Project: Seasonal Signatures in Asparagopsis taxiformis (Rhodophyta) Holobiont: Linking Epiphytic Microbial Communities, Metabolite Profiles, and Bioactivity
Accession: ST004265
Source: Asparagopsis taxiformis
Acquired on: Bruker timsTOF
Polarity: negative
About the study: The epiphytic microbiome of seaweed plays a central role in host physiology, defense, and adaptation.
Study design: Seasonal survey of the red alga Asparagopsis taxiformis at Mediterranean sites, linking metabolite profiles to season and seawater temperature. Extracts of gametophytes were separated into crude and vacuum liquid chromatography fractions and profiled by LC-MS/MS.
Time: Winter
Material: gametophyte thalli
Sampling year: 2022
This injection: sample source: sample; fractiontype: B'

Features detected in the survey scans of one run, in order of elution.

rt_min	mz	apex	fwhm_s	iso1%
6.26	277.1457	2.0e3	11	-
6.29	179.1078	3.2e3	6	-
6.29	372.1185	2.1e3	5	-
6.29	420.1043	2.0e3	5	-
6.32	415.1153	1.8e3	7	-
6.32	252.7521	1.5e3	7	-
6.34	296.7607	3.2e3	52	-
6.34	416.6635	3.0e3	56	-
6.36	407.2452	2.3e3	4	-
6.36	224.0290	1.9e3	4	-
6.36	350.8709	1.6e3	51	-
6.36	114.9343	1.5e3	31	-
6.37	204.9135	2.3e3	226	-
6.37	394.8522	1.6e3	15	-
6.37	208.8294	1.4e3	14	-
6.39	315.2544	2.4e3	10	-
6.39	162.9603	2.3e3	178	-
6.39	506.8320	1.6e3	42	-
6.39	206.8315	1.5e3	44	-
6.39	686.9691	1.4e3	11	-
6.41	280.8286	2.4e3	5	-
6.41	100.9858	1.9e3	160	-
6.41	310.8782	1.6e3	17	-
6.43	255.2332	1.4e3	7	-
6.44	688.9666	1.5e3	8	-
6.50	380.7150	1.8e3	23	-
6.50	516.8213	1.6e3	4	-
6.50	514.8235	1.5e3	4	-
6.50	184.8640	1.4e3	25	-
6.51	596.7480	1.9e3	7	-
6.51	138.8753	1.7e3	17	-
6.51	459.0430	1.7e3	15	-
6.53	416.8458	2.0e3	18	-
6.53	862.8676	1.2e3	8	-
6.53	756.9385	1.2e3	6	-
6.57	250.7541	2.2e3	18	-
6.57	271.2284	2.1e3	5	-
6.57	816.8786	2.1e3	10	-
6.57	120.9095	1.7e3	9	-
6.57	252.7520	1.5e3	7	-
